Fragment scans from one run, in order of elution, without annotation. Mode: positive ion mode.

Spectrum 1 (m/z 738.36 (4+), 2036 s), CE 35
621.0727(0.68) | 689.0459(0.28) | 694.9551(0.40) | 725.5318(0.34) | 823.4907(0.38) | 855.5909(0.69) | 1876.0485(0.36) | 1901.9596(0.50) | 1939.1796(0.75) | 1962.4235(0.39) | 1966.0011(1.00) | 1978.8009(0.31) | 1980.0577(0.33) | 1982.4115(0.31) | 1990.2542(0.93) | 1992.1691(0.40) | 1994.4393(0.35) | 1999.5198(0.92)

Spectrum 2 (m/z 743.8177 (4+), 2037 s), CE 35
690.6656(0.11) | 695.2658(0.09) | 715.1834(0.31) | 715.8559(0.10) | 719.7892(1.00) | 949.4183(0.09) | 1841.2360(0.40) | 1871.2048(0.12) | 1935.6179(0.31) | 1955.8070(0.09) | 1957.2279(0.13) | 1958.4672(0.11) | 1961.1615(0.17) | 1964.9193(0.16) | 1969.3514(0.10) | 1994.5857(0.46) | 1996.1932(0.37) | 1998.9197(0.17)

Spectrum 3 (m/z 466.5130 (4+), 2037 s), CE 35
421.0764(0.06) | 422.8164(0.11) | 429.7538(0.09) | 451.1125(0.45) | 453.8122(0.17) | 455.2847(0.20) | 458.1532(1.00) | 517.7209(0.12) | 523.6404(0.23) | 529.4914(0.07) | 563.1732(0.14) | 566.7759(0.28) | 572.6661(0.72) | 573.6671(0.07) | 578.4117(0.34) | 579.3600(0.28) | 582.4453(0.19) | 1779.0168(0.08)

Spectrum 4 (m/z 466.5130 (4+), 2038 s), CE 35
422.8800(0.18) | 425.4482(0.19) | 429.8674(0.13) | 451.1366(0.64) | 455.3075(0.26) | 458.2621(1.00) | 517.8066(0.19) | 523.6641(0.19) | 529.4718(0.09) | 563.4395(0.11) | 566.8384(0.37) | 568.7856(0.14) | 572.7873(0.79) | 573.5854(0.12) | 578.5906(0.45) | 579.5376(0.30) | 582.3615(0.13) | 646.6586(0.11)

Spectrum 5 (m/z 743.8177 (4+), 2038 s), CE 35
715.4507(0.33) | 719.6631(0.27) | 720.4893(0.11) | 1907.8983(0.23) | 1940.6034(0.18) | 1946.9797(0.11) | 1954.7872(0.27) | 1959.5250(0.62) | 1960.1686(0.24) | 1960.9071(1.00) | 1967.9235(0.23) | 1971.0294(0.11) | 1974.7963(0.15) | 1983.7606(0.09) | 1990.1058(0.25) | 1991.0948(0.43) | 1994.9127(0.30) | 1998.8645(0.30)

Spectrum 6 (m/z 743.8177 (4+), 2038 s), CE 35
690.7768(0.07) | 695.2087(0.07) | 710.9050(0.06) | 715.3289(0.22) | 719.6905(0.42) | 1814.8873(0.07) | 1817.8181(0.07) | 1830.2092(0.14) | 1910.6962(0.05) | 1924.3715(0.06) | 1942.1337(0.05) | 1945.0784(0.16) | 1972.2936(0.07) | 1981.7468(0.09) | 1984.6813(0.06) | 1988.4867(0.07) | 1992.0563(1.00) | 1996.7286(0.06)

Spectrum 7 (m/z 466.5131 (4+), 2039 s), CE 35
421.2857(0.10) | 422.7642(0.15) | 425.5381(0.22) | 429.6672(0.15) | 451.2191(0.39) | 453.6523(0.17) | 455.4679(0.15) | 457.5695(0.10) | 458.1799(1.00) | 517.9731(0.11) | 523.5502(0.16) | 563.4284(0.15) | 566.8240(0.22) | 572.5866(0.64) | 573.2530(0.20) | 578.1712(0.24) | 579.2043(0.39) | 582.4910(0.13)

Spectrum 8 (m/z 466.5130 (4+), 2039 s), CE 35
421.5838(0.07) | 429.8243(0.14) | 451.2308(0.54) | 453.4810(0.18) | 455.3729(0.09) | 457.6309(0.10) | 458.2628(1.00) | 517.4358(0.09) | 518.0461(0.19) | 523.5724(0.12) | 567.0563(0.32) | 572.5858(0.58) | 573.2264(0.21) | 578.3205(0.30) | 579.2936(0.25) | 582.7149(0.17) | 697.2565(0.11) | 753.2709(0.08)

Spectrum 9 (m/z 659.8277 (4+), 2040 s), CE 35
785.1141(1.00) | 818.0986(0.16) | 1800.4611(0.12) | 1900.0197(0.07) | 1901.4357(0.06) | 1952.1810(0.07) | 1975.2626(0.06) | 1987.0675(0.06) | 1991.8324(0.12)

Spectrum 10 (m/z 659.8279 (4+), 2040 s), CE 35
784.9296(1.00) | 818.1318(0.20) | 1900.9032(0.10) | 1901.9889(0.14) | 1930.2126(0.12) | 1933.7091(0.11) | 1939.8104(0.04) | 1947.0424(0.06) | 1965.3943(0.05) | 1970.5198(0.05) | 1971.3424(0.04) | 1972.6844(0.57) | 1975.2762(0.04) | 1978.5497(0.05) | 1981.9353(0.18) | 1985.3451(0.13) | 1986.8563(0.05) | 1988.9049(0.13)

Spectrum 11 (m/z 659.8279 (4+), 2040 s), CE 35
285.1304(0.04) | 785.1707(1.00) | 818.1360(0.13) | 1948.6368(0.09) | 1981.2833(0.10)

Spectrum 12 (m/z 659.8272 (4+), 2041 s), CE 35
785.0442(1.00) | 818.1597(0.17)

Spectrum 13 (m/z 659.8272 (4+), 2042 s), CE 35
285.2455(0.04) | 785.1843(1.00) | 818.1266(0.10) | 1927.9143(0.09) | 1991.3435(0.06)

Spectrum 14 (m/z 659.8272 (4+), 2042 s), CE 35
589.0278(0.04) | 784.9761(1.00) | 786.0003(0.05) | 818.0949(0.12) | 1961.0013(0.07) | 1977.7904(0.21) | 1992.4343(0.06)

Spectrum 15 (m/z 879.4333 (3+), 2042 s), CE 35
785.1404(0.27) | 818.2054(0.12) | 1127.8528(0.15) | 1168.5833(0.04) | 1176.6606(0.72) | 1177.2974(1.00) | 1841.0109(0.04) | 1876.8270(0.04) | 1896.1188(0.08) | 1908.8260(0.06) | 1936.5084(0.06) | 1941.2662(0.07) | 1968.3295(0.04) | 1987.7819(0.04) | 1994.7247(0.10) | 1997.6824(0.04)

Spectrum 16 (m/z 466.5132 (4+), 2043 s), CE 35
421.4225(0.07) | 422.8108(0.14) | 425.4176(0.11) | 434.4344(0.09) | 451.1293(0.45) | 453.7321(0.09) | 455.2835(0.22) | 458.2556(1.00) | 517.5992(0.10) | 523.5652(0.13) | 561.0925(0.08) | 563.2009(0.16) | 566.9209(0.26) | 572.6607(0.76) | 573.6988(0.07) | 578.3657(0.32) | 579.1938(0.27) | 582.6271(0.18)

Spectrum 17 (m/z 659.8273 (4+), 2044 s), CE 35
785.0784(1.00) | 817.9796(0.11) | 1892.6366(0.06) | 1914.4607(0.08) | 1943.1862(0.04) | 1947.7826(0.06) | 1969.9363(0.07) | 1980.0480(0.07) | 1999.2509(0.51)

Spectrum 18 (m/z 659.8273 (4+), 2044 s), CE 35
784.9333(1.00) | 785.9401(0.05) | 818.0064(0.16) | 1961.6039(0.06) | 1994.0988(0.06) | 1995.4086(0.07)

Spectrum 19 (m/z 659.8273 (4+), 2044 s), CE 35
785.1945(1.00) | 818.1161(0.14)

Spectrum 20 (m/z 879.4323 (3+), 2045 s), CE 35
785.0764(0.23) | 817.9213(0.05) | 1127.9990(0.07) | 1176.9364(1.00) | 1177.7787(0.08) | 1896.4055(0.08) | 1968.8251(0.08) | 1997.9943(0.07)

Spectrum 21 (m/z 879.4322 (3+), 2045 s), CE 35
785.0181(0.13) | 818.0956(0.10) | 1168.4030(0.09) | 1176.9573(1.00) | 1177.7686(0.23) | 1178.3696(0.08) | 1851.8167(0.07) | 1892.3502(0.06) | 1901.1122(0.08) | 1939.7283(0.21) | 1945.3489(0.09) | 1953.8085(0.06) | 1957.9911(0.23) | 1970.5520(0.08) | 1984.8268(0.16) | 1987.2914(0.08) | 1996.5599(0.48) | 1998.8077(0.15)

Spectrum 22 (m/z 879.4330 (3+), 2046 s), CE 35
784.9295(0.34) | 818.0009(0.12) | 847.1561(0.05) | 1127.6855(0.08) | 1128.3616(0.04) | 1168.0310(0.06) | 1176.6721(0.90) | 1177.3866(1.00) | 1858.7018(0.04) | 1972.3983(0.18) | 1976.0525(0.05) | 1986.3412(0.13)

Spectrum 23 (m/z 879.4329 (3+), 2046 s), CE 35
785.0290(0.15) | 818.0521(0.04) | 1127.6785(0.05) | 1176.8546(1.00) | 1921.1129(0.04)

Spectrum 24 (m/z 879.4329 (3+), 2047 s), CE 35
785.1031(0.30) | 818.2975(0.06) | 1128.0520(0.07) | 1176.6075(0.52) | 1177.3240(1.00) | 1178.2378(0.06) | 1857.0065(0.12) | 1933.3475(0.10) | 1979.7936(0.11) | 1986.7303(0.05) | 1987.8855(0.11)

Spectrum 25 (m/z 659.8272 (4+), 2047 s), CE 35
285.0436(0.05) | 785.0354(1.00) | 785.7139(0.50) | 818.1635(0.13) | 819.1071(0.06) | 1886.3396(0.11) | 1895.7517(0.09) | 1910.3026(0.09) | 1918.2292(0.09) | 1919.4474(0.07) | 1939.9808(0.12) | 1955.5175(0.09) | 1962.9197(0.04) | 1964.6105(0.10) | 1968.2697(0.12) | 1984.2433(0.20) | 1986.1051(0.14) | 1994.6653(0.06)

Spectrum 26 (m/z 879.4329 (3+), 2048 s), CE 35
785.3192(0.11) | 1177.0074(0.44) | 1177.9235(0.34) | 1764.6381(0.06) | 1918.9426(1.00) | 1931.8348(0.07) | 1932.7626(0.12) | 1933.5677(0.19) | 1949.2338(0.28) | 1949.9364(0.06) | 1957.3352(0.18) | 1964.8440(0.27) | 1968.3733(0.07) | 1969.9816(0.09) | 1975.1829(0.12) | 1992.2577(0.06) | 1995.2594(0.32) | 1998.9286(0.21)

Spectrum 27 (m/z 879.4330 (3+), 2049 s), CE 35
785.0389(0.12) | 818.1712(0.07) | 1168.1400(0.05) | 1176.8784(1.00) | 1813.1176(0.05) | 1867.7343(0.09) | 1921.2001(0.14) | 1929.2850(0.06) | 1946.0824(0.14) | 1957.3547(0.10) | 1965.5559(0.47) | 1969.4340(0.05) | 1973.9926(0.05) | 1978.8824(0.29) | 1983.2596(0.09) | 1987.5658(0.05) | 1991.5162(0.08) | 1997.6438(0.35)

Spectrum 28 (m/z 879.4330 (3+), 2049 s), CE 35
785.2228(0.20) | 818.6427(0.04) | 1127.9946(0.09) | 1176.9646(1.00) | 1177.8291(0.28)

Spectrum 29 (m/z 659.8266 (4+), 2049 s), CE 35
785.2685(1.00) | 817.9841(0.09) | 818.6808(0.05)

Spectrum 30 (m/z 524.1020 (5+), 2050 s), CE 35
412.7578(0.18) | 426.1037(0.10) | 430.3622(0.08) | 437.0850(0.09) | 437.7289(0.11) | 465.7455(0.32) | 494.2458(0.08) | 515.4165(0.09) | 550.0185(0.52) | 577.1039(0.09) | 583.1028(1.00) | 614.8643(0.08) | 620.6472(0.24) | 758.5204(0.11) | 854.6202(0.08) | 1974.3480(0.12) | 1985.2413(0.18) | 1990.0710(0.15)

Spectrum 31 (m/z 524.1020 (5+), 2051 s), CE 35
437.2950(0.25) | 465.6356(0.12) | 494.4441(0.27) | 550.0328(0.37) | 577.0261(0.27) | 582.9971(1.00) | 583.8726(0.14) | 607.4708(0.12) | 620.6927(0.31) | 1873.0404(0.38) | 1905.8439(0.35) | 1928.5818(0.38) | 1956.6624(0.94) | 1958.0856(0.75) | 1964.9821(0.12) | 1978.6007(0.55) | 1981.4778(0.17) | 1991.3973(0.45)

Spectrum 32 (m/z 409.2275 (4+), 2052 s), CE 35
382.0397(0.06) | 388.2053(0.13) | 468.2050(0.19) | 474.1180(0.29) | 474.8343(0.04) | 507.9637(1.00) | 511.2648(0.79)

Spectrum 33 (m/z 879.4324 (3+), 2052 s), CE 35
285.1942(0.04) | 784.9295(0.24) | 818.1337(0.06) | 1128.2976(0.04) | 1176.6741(1.00) | 1177.2955(0.32) | 1894.1219(0.16) | 1924.1643(0.17) | 1957.6359(0.10) | 1963.5697(0.12) | 1973.0760(0.18) | 1980.6080(0.13) | 1986.6171(0.11) | 1989.7728(0.06) | 1991.5992(0.05) | 1992.8014(0.06) | 1998.8688(0.38)

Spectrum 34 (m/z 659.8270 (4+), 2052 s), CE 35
785.2260(1.00) | 818.2032(0.19) | 1889.4156(0.05)

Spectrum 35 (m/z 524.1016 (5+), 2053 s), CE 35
412.5577(0.19) | 432.8389(0.15) | 437.5046(0.20) | 465.5921(0.23) | 494.1902(0.15) | 550.0839(0.75) | 582.9518(1.00) | 583.7676(0.11) | 620.7534(0.22) | 854.5143(0.12) | 1870.9529(0.22) | 1957.1947(0.27) | 1963.2639(0.20) | 1972.8962(0.13) | 1979.0773(0.65) | 1984.8219(0.80) | 1987.8236(0.40) | 1999.8655(0.15)

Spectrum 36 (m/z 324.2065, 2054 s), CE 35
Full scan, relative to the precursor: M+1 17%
212.1093(0.05) | 268.1329(1.00)

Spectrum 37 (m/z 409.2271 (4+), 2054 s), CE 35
382.2058(0.06) | 388.1429(0.13) | 468.3557(0.24) | 474.1462(0.40) | 507.9531(1.00) | 511.3305(0.81)

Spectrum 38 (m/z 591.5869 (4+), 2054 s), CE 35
414.7318(0.18) | 498.5259(0.81) | 536.2280(1.00) | 555.8797(0.16) | 574.4794(0.43) | 581.5958(0.16) | 617.4066(0.15) | 646.6403(0.14) | 693.0356(0.24) | 697.6362(0.30) | 730.8214(0.32) | 747.3045(0.37) | 758.5115(0.32) | 871.7269(0.15) | 1958.1721(0.15) | 1986.1393(0.58) | 1992.6310(0.20) | 1998.3849(0.36)

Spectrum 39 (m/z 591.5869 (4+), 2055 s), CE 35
414.3307(0.34) | 498.5224(0.69) | 536.2585(1.00) | 574.2058(0.27) | 581.3930(0.63) | 617.3194(0.45) | 646.2956(0.52) | 646.8970(0.31) | 692.9863(0.46) | 697.7711(0.27) | 747.0596(0.26) | 758.5468(0.28) | 855.6994(0.33) | 1883.0592(0.40) | 1966.6184(0.26) | 1979.2952(0.26) | 1985.0031(0.88) | 1994.0958(0.37)

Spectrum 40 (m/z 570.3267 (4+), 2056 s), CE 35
459.3246(0.09) | 483.7747(0.25) | 517.4260(0.19) | 561.6673(0.12) | 669.0150(0.09) | 676.7385(0.19) | 711.6612(0.10) | 717.6003(0.26) | 718.4312(0.12) | 781.5867(0.10) | 798.3068(0.13) | 816.1243(0.20) | 825.1874(0.14) | 881.8481(0.10) | 1859.3328(0.14) | 1952.0094(0.37) | 1952.8529(1.00) | 1960.9191(0.10)

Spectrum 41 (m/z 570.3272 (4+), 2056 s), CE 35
676.5401(0.26) | 717.6561(0.26) | 798.2929(0.17) | 825.2936(0.29) | 1884.2218(0.19) | 1895.8083(0.17) | 1900.7225(0.24) | 1945.6243(0.52) | 1951.4423(0.14) | 1952.4359(0.14) | 1959.5812(0.16) | 1966.6145(0.22) | 1975.4413(0.16) | 1976.8508(0.34) | 1978.6647(1.00) | 1986.0481(0.23) | 1990.7991(0.55) | 1999.3580(0.35)

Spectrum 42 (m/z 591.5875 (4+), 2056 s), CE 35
414.8057(0.16) | 465.5673(0.15) | 498.5214(0.58) | 536.3472(1.00) | 555.8018(0.17) | 574.2104(0.26) | 581.6147(0.21) | 617.2802(0.15) | 646.6158(0.14) | 693.2726(0.14) | 730.6896(0.27) | 747.2708(0.32) | 758.4346(0.25) | 1873.4978(0.18) | 1949.6022(0.28) | 1959.0350(0.16) | 1977.8087(0.18) | 1988.2719(0.22)

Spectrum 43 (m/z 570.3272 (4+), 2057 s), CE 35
483.6722(0.46) | 484.3707(0.32) | 517.4807(0.52) | 561.7297(0.48) | 633.6703(0.25) | 668.2720(0.45) | 676.7444(0.67) | 690.8325(0.33) | 711.7720(0.45) | 717.6520(0.72) | 781.3651(0.28) | 798.0036(0.27) | 798.7023(0.39) | 815.9854(0.31) | 816.7751(0.29) | 825.2950(0.58) | 826.3619(0.37) | 1973.8962(1.00)

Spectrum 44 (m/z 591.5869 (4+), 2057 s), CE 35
465.5332(0.18) | 498.5419(0.66) | 536.2424(1.00) | 574.3753(0.19) | 581.7339(0.12) | 617.2050(0.15) | 692.9595(0.20) | 697.6976(0.19) | 698.6570(0.17) | 730.6984(0.28) | 740.3321(0.16) | 746.2177(0.12) | 747.3237(0.37) | 758.4962(0.25) | 759.6060(0.12) | 1984.7273(0.49) | 1988.7297(0.12) | 1989.3372(0.98)

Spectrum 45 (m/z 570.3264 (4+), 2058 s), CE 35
446.3151(0.52) | 483.7893(0.53) | 517.4673(0.55) | 550.7288(0.36) | 561.8591(0.78) | 668.4335(0.31) | 676.6202(0.60) | 711.8809(1.00) | 717.6308(0.78) | 781.6395(0.73) | 798.3524(0.58) | 816.1929(0.87) | 825.2878(0.64) | 881.8591(0.31) | 1919.0114(0.31) | 1964.9275(0.33) | 1978.1866(0.88) | 1996.0671(0.31)

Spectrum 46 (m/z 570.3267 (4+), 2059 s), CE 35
483.7379(0.32) | 507.1203(0.29) | 517.4118(0.41) | 561.6406(0.57) | 676.5156(0.35) | 677.1928(0.40) | 690.5903(0.31) | 711.7408(0.36) | 717.5892(1.00) | 718.4489(0.31) | 781.7388(0.45) | 798.3410(0.51) | 816.1891(0.35) | 825.2444(0.91) | 1013.5369(0.27) | 1904.2010(0.31) | 1960.2267(0.27) | 1961.6429(0.36)

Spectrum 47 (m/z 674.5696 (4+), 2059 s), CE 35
813.0336(0.26) | 850.7510(0.73) | 1218.8995(0.21) | 1827.5621(0.22) | 1830.8016(0.22) | 1839.0848(0.34) | 1922.9374(0.70) | 1925.3334(0.21) | 1926.2493(0.61) | 1931.6652(0.20) | 1935.3151(0.27) | 1973.3239(0.22) | 1978.9587(0.24) | 1983.3313(0.22) | 1990.2423(1.00) | 1991.4347(0.21) | 1997.1820(0.63) | 1999.0109(0.29)

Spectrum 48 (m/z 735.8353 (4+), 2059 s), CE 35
503.5696(0.29) | 557.1119(0.97) | 691.8734(0.37) | 704.9844(0.27) | 707.0068(0.29) | 709.4675(0.38) | 710.1111(0.31) | 777.8192(0.26) | 820.4931(0.42) | 858.6017(0.35) | 871.2383(0.28) | 906.3869(0.33) | 907.9117(0.25) | 913.9003(1.00) | 914.8690(0.77) | 915.5010(0.78) | 916.1946(0.42) | 1977.6920(0.27)

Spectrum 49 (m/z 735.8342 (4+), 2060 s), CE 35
557.0742(0.62) | 692.0619(0.27) | 704.9383(0.21) | 705.6006(0.22) | 706.7286(0.16) | 709.3553(0.16) | 710.0250(0.12) | 714.3323(0.29) | 723.1375(0.17) | 748.3300(0.15) | 777.6131(0.16) | 858.6398(0.25) | 906.3442(0.28) | 913.8563(0.60) | 915.1592(1.00) | 1932.2550(0.54) | 1952.4489(0.13) | 1996.3386(0.13)

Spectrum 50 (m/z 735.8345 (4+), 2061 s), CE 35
556.9680(0.58) | 557.6248(0.28) | 672.0805(0.18) | 692.1740(0.52) | 699.3535(0.15) | 705.1558(0.20) | 709.4390(0.43) | 713.8505(0.24) | 714.6364(0.20) | 777.8469(0.43) | 820.3530(0.15) | 858.4340(0.35) | 906.6079(0.29) | 913.9370(0.78) | 915.2031(1.00) | 915.9973(0.20) | 1987.5836(0.15) | 1992.6804(0.19)

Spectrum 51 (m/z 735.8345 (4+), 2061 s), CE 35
557.1008(0.58) | 692.1674(0.34) | 699.3168(0.13) | 705.1743(0.29) | 706.4182(0.15) | 709.4308(0.21) | 710.3377(0.16) | 713.9830(0.17) | 714.6570(0.17) | 778.0848(0.17) | 820.5451(0.15) | 858.4463(0.22) | 871.1265(0.14) | 906.2510(0.14) | 907.0981(0.20) | 913.8290(0.54) | 915.1939(1.00) | 916.2089(0.29)

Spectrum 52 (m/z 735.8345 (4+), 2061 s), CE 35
548.1779(0.13) | 557.0364(0.70) | 671.8360(0.19) | 692.0551(0.52) | 705.4202(0.13) | 710.1813(0.15) | 714.3182(0.36) | 748.1119(0.22) | 777.7453(0.42) | 820.3351(0.16) | 828.9611(0.17) | 858.5535(0.39) | 871.3372(0.16) | 906.2993(0.16) | 907.8887(0.15) | 913.8355(0.88) | 915.1980(1.00) | 916.0488(0.21)

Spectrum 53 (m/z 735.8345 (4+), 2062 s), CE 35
512.5892(0.26) | 557.0574(0.97) | 692.2613(0.71) | 705.1295(0.37) | 707.1389(0.24) | 709.6479(0.46) | 713.9667(0.37) | 777.8176(0.46) | 820.4102(0.33) | 858.4650(0.34) | 906.7308(0.54) | 907.8193(0.28) | 913.9006(0.88) | 914.9163(1.00) | 915.5197(0.51) | 916.1642(0.55) | 1903.4962(0.22) | 1988.6427(0.23)

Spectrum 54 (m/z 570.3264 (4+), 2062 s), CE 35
483.9343(0.53) | 517.4680(0.42) | 561.8501(0.50) | 633.7388(0.24) | 668.4464(0.22) | 676.6763(0.43) | 684.4407(0.19) | 711.7697(0.26) | 717.5961(1.00) | 718.4945(0.27) | 781.7590(0.34) | 798.2011(0.38) | 798.9454(0.24) | 816.2170(0.33) | 825.3546(0.82) | 826.2560(0.24) | 938.4158(0.19) | 1944.8655(0.21)

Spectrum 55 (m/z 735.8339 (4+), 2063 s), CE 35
512.5237(0.18) | 557.0551(0.49) | 691.7875(0.21) | 692.4078(0.31) | 705.2908(0.31) | 706.5262(0.25) | 709.6657(0.27) | 714.2820(0.19) | 777.7491(0.26) | 858.4105(0.27) | 871.0960(0.17) | 906.1729(0.20) | 907.1613(0.18) | 914.0161(0.80) | 915.2119(1.00) | 916.1146(0.32) | 1938.3704(0.26) | 1945.3312(0.19)

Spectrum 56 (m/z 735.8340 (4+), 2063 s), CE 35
556.9383(0.66) | 557.6063(0.44) | 671.8477(0.23) | 691.7776(0.34) | 692.4684(0.47) | 705.3645(0.38) | 709.2294(0.22) | 709.9641(0.35) | 713.8924(0.30) | 714.9272(0.31) | 777.8494(0.42) | 858.5441(0.29) | 906.4204(0.34) | 907.3587(0.20) | 908.1989(0.41) | 913.8937(1.00) | 914.9914(0.91) | 915.7603(0.84)

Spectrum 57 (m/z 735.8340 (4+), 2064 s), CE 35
512.4346(0.14) | 557.0108(0.54) | 671.9856(0.18) | 691.9638(0.27) | 699.1371(0.12) | 704.9711(0.14) | 709.6348(0.23) | 714.0020(0.22) | 714.7315(0.15) | 777.7576(0.25) | 820.2838(0.12) | 858.2340(0.20) | 871.3169(0.15) | 907.1342(0.13) | 913.5291(0.17) | 914.1311(0.38) | 915.2451(1.00) | 916.1566(0.12)

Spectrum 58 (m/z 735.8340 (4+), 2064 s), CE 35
512.6697(0.25) | 556.9114(0.85) | 557.5939(0.50) | 692.1154(0.66) | 693.1507(0.24) | 705.3282(0.40) | 706.5909(0.25) | 709.5974(0.46) | 714.8936(0.39) | 858.4869(0.33) | 871.7219(0.28) | 906.3765(0.30) | 907.4328(0.45) | 908.6428(0.27) | 913.8730(1.00) | 914.9141(0.99) | 915.5280(0.87) | 916.1600(0.58)

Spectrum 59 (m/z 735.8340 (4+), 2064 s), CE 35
556.9064(0.30) | 557.5292(0.44) | 692.2424(0.30) | 693.0184(0.14) | 709.6454(0.27) | 714.1290(0.23) | 714.8032(0.22) | 778.0900(0.33) | 820.5071(0.15) | 858.5908(0.20) | 906.4548(0.16) | 907.1160(0.18) | 908.1106(0.23) | 914.1155(0.62) | 915.3216(1.00) | 916.2181(0.36) | 1935.5050(0.22) | 1973.8263(0.21)

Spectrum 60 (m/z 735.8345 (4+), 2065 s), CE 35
556.8511(0.45) | 557.5854(0.23) | 691.8184(0.28) | 702.7658(0.14) | 704.9713(0.15) | 706.9702(0.17) | 709.4243(0.21) | 710.0490(0.16) | 714.1936(0.26) | 777.7256(0.36) | 858.1423(0.14) | 871.2255(0.23) | 906.2626(0.15) | 907.3636(0.12) | 908.0233(0.19) | 913.9633(0.48) | 915.2359(1.00) | 916.1398(0.22)

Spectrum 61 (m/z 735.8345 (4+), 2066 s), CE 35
512.5049(0.21) | 557.0929(1.00) | 692.0137(0.37) | 698.8879(0.17) | 705.2334(0.23) | 707.1860(0.16) | 709.6970(0.33) | 714.1360(0.18) | 777.6517(0.20) | 778.4698(0.27) | 858.5119(0.27) | 906.6779(0.24) | 907.5778(0.24) | 913.9910(0.53) | 915.2173(1.00) | 916.1201(0.31) | 1996.9264(0.16) | 1998.5770(0.59)

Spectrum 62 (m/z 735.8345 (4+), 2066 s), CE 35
503.6851(0.23) | 556.9033(0.44) | 557.6835(0.46) | 676.6442(0.17) | 692.1232(0.24) | 709.9167(0.32) | 714.1907(0.25) | 715.0320(0.28) | 777.8550(0.31) | 820.7109(0.19) | 858.7067(0.32) | 907.1658(0.27) | 908.0017(0.24) | 913.9638(0.59) | 914.9014(0.50) | 915.6677(1.00) | 916.5616(0.20) | 1961.3036(0.18)

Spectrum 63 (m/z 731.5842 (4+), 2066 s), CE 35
683.9990(0.38) | 689.8903(0.71) | 696.1631(0.17) | 703.2138(0.22) | 763.9941(0.27) | 801.6962(0.22) | 857.4415(0.31) | 858.5067(0.18) | 896.4581(0.17) | 985.9133(0.18) | 1034.2561(0.22) | 1145.3829(0.23) | 1893.2322(1.00) | 1952.9384(0.17) | 1965.7487(0.37) | 1975.3347(0.38) | 1984.9257(0.41) | 1995.4924(0.27)

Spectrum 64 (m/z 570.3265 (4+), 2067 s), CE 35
521.3834(0.12) | 561.6265(0.07) | 705.7598(0.08) | 711.7504(0.10) | 717.7145(0.10) | 722.2967(0.07) | 798.2750(0.13) | 816.0291(0.11) | 825.4288(0.09) | 1796.2590(0.07) | 1835.1438(0.07) | 1879.1385(0.07) | 1885.7560(0.07) | 1939.1951(0.12) | 1969.2615(0.56) | 1982.2621(0.18) | 1993.1218(0.18) | 1998.1702(1.00)

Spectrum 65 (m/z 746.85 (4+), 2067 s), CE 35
557.3130(0.20) | 702.0982(0.18) | 725.7891(0.20) | 733.3726(0.14) | 927.4352(0.30) | 1844.2175(0.27) | 1951.5710(0.14) | 1952.5667(0.15) | 1958.3695(0.47) | 1962.9363(0.16) | 1969.1487(0.14) | 1970.1638(0.24) | 1972.5831(0.67) | 1984.4779(0.36) | 1988.6428(0.20) | 1992.9303(0.46) | 1996.6584(1.00) | 1998.9493(0.16)

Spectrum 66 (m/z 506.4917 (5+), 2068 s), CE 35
459.3773(0.15) | 477.0929(0.15) | 484.1446(0.12) | 496.4050(0.38) | 518.6848(0.29) | 585.4514(0.29) | 589.7100(0.87) | 596.0148(0.15) | 600.4023(0.14) | 601.9333(0.11) | 609.6979(0.28) | 611.5414(0.16) | 614.0890(0.37) | 616.1563(1.00) | 658.7256(0.21) | 691.3846(0.12) | 1972.7766(0.13) | 1993.2948(0.22)

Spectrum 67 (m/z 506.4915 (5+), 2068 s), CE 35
459.2411(0.21) | 496.2930(0.30) | 497.2220(0.15) | 499.6323(0.27) | 518.6274(0.43) | 565.9955(0.14) | 585.2713(0.17) | 589.7116(0.82) | 596.0032(0.17) | 600.3890(0.16) | 609.9962(0.40) | 611.5797(0.37) | 613.9739(0.38) | 616.1122(1.00) | 658.7054(0.23) | 691.1541(0.18) | 1955.1947(0.15) | 1977.3929(0.16)

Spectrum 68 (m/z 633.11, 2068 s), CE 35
269.2169(0.15) | 354.2962(0.05) | 498.4395(0.05) | 526.4481(0.05) | 587.3361(0.05) | 589.4152(0.05) | 590.9371(0.07) | 591.7650(0.07) | 596.0012(0.97) | 600.5262(0.32) | 604.9169(1.00) | 621.7104(0.26) | 624.6536(0.15)

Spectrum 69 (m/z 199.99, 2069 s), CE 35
158.8544(1.00)

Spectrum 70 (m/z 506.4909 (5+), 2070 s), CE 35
459.3003(0.16) | 480.7118(0.09) | 484.0911(0.12) | 496.2267(0.33) | 518.6978(0.32) | 581.2248(0.10) | 585.2709(0.13) | 589.7569(0.68) | 595.9858(0.17) | 600.4216(0.14) | 606.9604(0.14) | 609.7504(0.28) | 611.4888(0.29) | 614.1528(0.45) | 616.0776(1.00) | 658.6630(0.25) | 1981.2830(0.10) | 1982.5544(0.10)

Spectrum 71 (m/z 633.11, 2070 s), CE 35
269.2243(0.12) | 331.3088(0.05) | 433.1754(0.05) | 459.2850(0.07) | 526.3741(0.06) | 591.0034(0.12) | 595.9978(1.00) | 600.3812(0.24) | 600.9817(0.06) | 604.9835(0.86) | 605.9931(0.05) | 621.7133(0.12) | 624.2861(0.10)

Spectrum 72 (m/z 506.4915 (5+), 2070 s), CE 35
459.3420(0.17) | 480.6253(0.15) | 496.3092(0.25) | 518.6879(0.37) | 561.6276(0.14) | 585.2877(0.17) | 589.7953(0.67) | 595.7764(0.10) | 605.0060(0.11) | 607.2907(0.13) | 609.6912(0.33) | 611.3760(0.34) | 614.0179(0.46) | 616.0494(1.00) | 658.6750(0.11) | 691.1365(0.23) | 1934.0656(0.12) | 1995.1522(0.11)

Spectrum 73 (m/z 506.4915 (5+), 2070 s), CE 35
459.2772(0.16) | 484.2667(0.19) | 496.3089(0.33) | 499.6540(0.23) | 518.7769(0.50) | 561.5475(0.19) | 581.0307(0.17) | 585.5378(0.31) | 589.7778(0.99) | 596.3889(0.18) | 607.1419(0.21) | 609.6308(0.26) | 611.5095(0.40) | 614.0440(0.60) | 616.2183(1.00) | 658.7497(0.21) | 1952.3761(0.20) | 1994.7711(0.19)

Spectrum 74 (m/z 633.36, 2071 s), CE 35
269.3076(0.09) | 459.4199(0.04) | 484.4619(0.06) | 498.5581(0.04) | 506.4106(0.17) | 550.4954(0.04) | 591.6185(0.04) | 593.5611(0.05) | 595.9142(1.00) | 596.7144(0.12) | 600.4764(0.38) | 601.2421(0.09) | 605.0466(0.75) | 616.3378(0.06) | 617.4011(0.04) | 619.9022(0.04) | 621.6850(0.11) | 624.6541(0.12)

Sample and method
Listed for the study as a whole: food metagenome, blank sample
Mass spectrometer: LTQ-FT (Thermo Fisher Scientific)
Sample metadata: food: Liquid milk; organism: food metagenome
Title: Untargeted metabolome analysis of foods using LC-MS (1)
